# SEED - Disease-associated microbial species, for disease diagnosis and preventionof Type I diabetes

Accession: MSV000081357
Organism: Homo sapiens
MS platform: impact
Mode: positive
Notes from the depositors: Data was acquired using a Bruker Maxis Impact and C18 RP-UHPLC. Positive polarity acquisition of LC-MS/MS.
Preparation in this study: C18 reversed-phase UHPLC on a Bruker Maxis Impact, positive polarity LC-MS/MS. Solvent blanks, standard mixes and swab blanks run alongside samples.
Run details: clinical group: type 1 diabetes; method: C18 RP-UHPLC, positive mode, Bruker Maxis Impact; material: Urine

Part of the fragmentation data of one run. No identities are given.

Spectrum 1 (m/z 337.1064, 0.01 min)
337.107 21
312.931 7
294.921 13
276.976 25
276.911 5
260.961 7
259.964 12
258.964 100
250.939 46
240.955 11
233.968 10
232.930 33
222.947 16
217.007 8
214.918 23
204.935 15
198.998 21
194.950 11
186.925 6
176.939 22
158.931 15
84.959 5

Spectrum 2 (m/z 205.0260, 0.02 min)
184.972 5
181.015 6
174.986 32
163.004 33
153.022 7
144.995 29
138.966 4
135.010 21
120.981 6
120.954 4
116.998 34
102.972 25
101.988 5
98.987 69
84.960 100
81.959 3

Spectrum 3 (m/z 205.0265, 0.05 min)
191.947 3
184.973 6
181.015 7
174.986 19
163.003 28
156.976 4
153.020 6
144.994 22
138.964 4
135.009 22
116.998 31
102.971 26
98.987 61
84.960 100

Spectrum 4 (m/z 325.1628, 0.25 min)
282.056 6
280.906 6
262.894 5
203.057 6
196.872 15
180.903 11
170.092 5
166.916 8
164.929 100
146.082 6
142.949 56
136.052 13
128.071 10
124.938 11

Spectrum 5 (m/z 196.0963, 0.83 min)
182.045 8
140.047 31
121.047 9
121.030 11
120.045 100
107.051 2
93.052 2
92.050 32
65.039 3

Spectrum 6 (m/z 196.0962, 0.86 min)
182.044 19
179.068 3
174.985 5
166.026 5
151.082 3
141.052 3
140.046 82
135.045 4
133.075 2
122.083 2
121.044 16
121.034 14
120.045 100
111.045 4
107.051 3
98.060 5
92.051 25
65.038 4

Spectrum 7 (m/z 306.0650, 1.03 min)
304.183 16
255.032 7
243.033 8
229.018 10
209.082 19
202.144 6
191.072 23
179.069 6
173.111 10
173.068 5
163.077 38
150.064 10
149.061 100
145.063 8
144.104 11
143.071 15
125.060 20
123.045 14
115.077 5
103.053 5
101.061 15
85.029 33

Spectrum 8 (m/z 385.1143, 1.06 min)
363.005 3
283.052 10
265.042 4
263.049 3
255.016 3
247.031 4
212.063 11
211.059 100
209.082 15
205.101 6
203.037 3
196.096 17
191.071 12
189.076 3
188.073 20
181.062 3
163.077 6
149.061 12
146.061 5
144.081 3
132.046 6
123.047 3

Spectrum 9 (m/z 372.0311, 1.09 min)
305.999 8
284.055 11
283.050 8
266.045 24
249.021 8
248.032 18
242.035 46
231.063 23
230.024 10
224.024 100
211.060 30
206.014 36
198.049 15
196.096 26
196.031 28
188.005 17
180.035 11
178.021 14
162.057 9
149.061 17
135.010 7
98.989 12

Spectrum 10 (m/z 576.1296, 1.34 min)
416.086 20
415.083 94
398.076 9
397.073 42
383.082 7
371.092 9
358.064 5
353.081 6
345.114 26
327.104 24
272.046 31
255.041 12
254.036 100
237.028 5
236.025 47
228.056 27
218.015 16
210.046 33
192.035 17
180.068 9
174.024 6
105.034 13

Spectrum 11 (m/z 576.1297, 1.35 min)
416.086 18
415.083 83
398.076 8
397.073 38
383.083 6
371.093 11
358.062 5
353.082 6
345.114 22
327.104 24
272.046 27
255.038 10
254.036 100
237.028 5
236.025 44
228.056 22
218.015 16
210.046 25
192.036 18
180.068 8
174.025 6
105.034 15

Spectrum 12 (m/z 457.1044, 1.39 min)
416.086 8
415.083 28
397.071 14
371.092 4
353.079 4
346.115 4
345.113 11
327.101 17
296.057 10
272.046 28
255.038 13
254.035 100
237.031 5
236.024 44
228.057 51
218.016 14
211.049 5
210.046 51
193.037 5
192.035 32
174.025 13
105.034 8

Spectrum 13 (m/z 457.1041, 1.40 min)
416.088 5
415.083 32
397.073 16
371.094 6
358.065 4
345.114 17
327.104 15
296.058 7
280.120 4
273.050 5
272.046 29
255.039 10
254.036 100
237.031 5
236.025 38
229.057 7
228.056 40
218.014 15
210.046 58
192.034 33
174.025 10
105.035 6

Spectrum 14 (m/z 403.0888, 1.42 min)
330.091 4
295.102 4
258.028 7
254.035 5
232.048 5
227.129 6
225.112 10
225.073 4
225.036 11
224.148 9
224.032 100
223.144 66
223.103 5
222.099 5
210.044 4
209.084 4
202.048 3
201.161 3
191.072 5
149.061 21
123.046 3
105.034 17

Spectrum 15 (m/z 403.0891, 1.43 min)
330.090 3
295.102 6
232.046 2
228.057 3
227.126 4
225.111 7
225.077 3
225.034 11
224.146 7
224.032 100
223.144 56
223.097 5
223.062 2
214.035 3
209.083 10
202.049 3
201.162 3
196.028 3
165.067 2
163.074 2
149.061 16
105.035 9

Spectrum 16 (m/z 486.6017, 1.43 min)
472.045 12
471.040 53
454.034 12
453.030 61
367.011 12
309.992 10
309.140 11
308.122 12
307.129 7
296.059 9
289.039 8
254.040 18
245.030 6
236.023 10
231.065 17
209.084 7
202.048 7
181.089 5
180.090 15
180.067 38
106.038 16
105.034 100

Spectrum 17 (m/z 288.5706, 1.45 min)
272.048 5
254.036 17
236.023 11
229.058 5
228.057 42
224.049 6
211.050 5
210.046 67
199.030 7
192.035 42
183.032 6
181.020 4
180.066 8
180.038 12
174.025 12
163.009 4
162.026 5
130.051 7
106.037 5
105.035 100
95.050 7
85.065 7

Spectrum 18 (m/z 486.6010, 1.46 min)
472.050 13
471.040 49
454.040 11
453.031 32
435.018 6
385.022 6
367.014 12
356.116 6
309.146 6
309.081 19
308.118 6
307.125 8
306.064 6
264.026 5
254.037 14
231.069 9
228.057 5
180.092 14
180.067 40
144.082 5
106.039 8
105.035 100

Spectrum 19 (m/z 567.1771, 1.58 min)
567.176 14
479.196 7
386.104 6
383.087 6
345.126 6
344.130 12
321.080 14
312.072 33
305.079 10
304.078 10
303.072 54
296.074 6
295.101 8
287.099 6
281.072 6
278.090 18
277.088 100
265.121 16
260.067 6
259.077 43
245.095 9
130.051 14

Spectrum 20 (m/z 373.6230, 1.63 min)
339.084 10
332.077 8
331.095 12
295.098 11
284.094 14
278.089 14
277.088 100
260.070 11
259.078 59
236.061 10
225.073 17
221.047 23
203.035 17
193.048 11
160.031 18
149.061 13
147.078 14
142.019 8
130.050 32
105.034 15
97.992 11
91.054 60

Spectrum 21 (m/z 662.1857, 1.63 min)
500.134 5
484.128 2
483.128 12
482.125 51
439.138 4
438.134 19
339.089 8
321.077 7
312.073 3
309.084 2
303.068 3
295.099 6
287.103 3
279.089 2
278.090 14
277.088 100
260.076 6
259.077 47
206.050 2

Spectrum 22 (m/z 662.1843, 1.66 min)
500.135 4
483.128 13
482.125 49
439.140 4
438.135 20
339.088 9
321.079 7
312.073 2
309.084 2
303.069 4
295.099 7
287.104 3
279.088 2
278.091 13
277.088 100
260.077 6
259.077 47
206.050 2

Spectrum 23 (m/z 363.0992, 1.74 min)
312.074 9
303.070 11
295.096 9
278.076 16
277.088 100
260.061 17
259.079 62
236.061 37
224.063 13
218.052 14
210.045 11
206.051 16
192.035 11
188.040 9
160.030 14
142.018 13
134.014 11
124.009 8
116.003 16
105.034 9
97.992 28
91.055 9

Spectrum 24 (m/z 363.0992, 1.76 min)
312.071 9
303.069 8
278.087 17
277.087 100
260.060 14
259.077 61
248.062 9
242.050 6
236.062 34
224.061 11
218.052 22
210.045 11
206.051 15
203.035 9
192.036 10
188.039 8
160.030 18
142.019 15
134.013 11
116.002 15
97.992 22
91.055 13

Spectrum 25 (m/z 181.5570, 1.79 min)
178.036 8
176.026 8
161.034 5
160.030 48
158.012 10
146.014 5
142.019 45
140.003 9
139.030 9
137.108 5
132.034 8
124.007 26
116.003 9
114.026 6
107.048 7
105.035 51
96.014 5
95.049 15
92.060 7
91.055 100
79.055 5
77.039 6

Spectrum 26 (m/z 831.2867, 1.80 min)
569.181 7
568.180 32
567.176 100
524.189 5
523.187 18
480.201 5
479.197 18
462.170 5
436.126 2
435.122 16
395.129 5
345.129 4
344.130 21
321.077 3
312.073 6
309.085 3
303.068 5
287.103 3
278.089 5
277.087 41
265.121 6
259.077 14

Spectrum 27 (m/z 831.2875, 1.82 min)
569.181 7
568.180 31
567.177 100
524.189 6
523.187 20
480.201 6
479.198 19
462.170 5
436.124 3
435.123 16
395.130 4
345.132 4
344.130 23
321.077 2
312.072 5
309.084 4
303.067 4
287.103 4
278.090 5
277.088 40
265.119 7
259.077 14

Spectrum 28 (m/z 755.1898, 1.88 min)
569.186 5
568.179 25
567.177 85
524.192 7
523.188 17
510.094 6
509.091 22
492.084 7
491.080 21
480.200 7
479.197 21
462.175 7
345.128 6
344.129 24
339.088 26
321.078 18
295.099 6
287.101 11
278.090 12
277.088 100
260.078 6
259.078 39

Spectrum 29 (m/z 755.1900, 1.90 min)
568.179 29
567.177 83
524.188 7
523.186 17
510.094 5
509.092 21
492.078 5
491.081 20
480.201 6
479.197 21
462.175 5
395.130 7
344.130 25
339.089 21
321.078 15
303.066 6
295.098 5
287.102 12
278.091 13
277.088 100
260.078 5
259.077 36

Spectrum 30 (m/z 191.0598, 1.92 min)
185.025 5
178.039 6
176.025 4
167.015 4
162.057 5
160.030 35
159.016 3
158.015 14
146.014 3
142.019 42
140.004 8
134.015 4
124.008 22
116.004 5
97.991 3
96.014 4
92.059 4
91.055 100
56.966 3
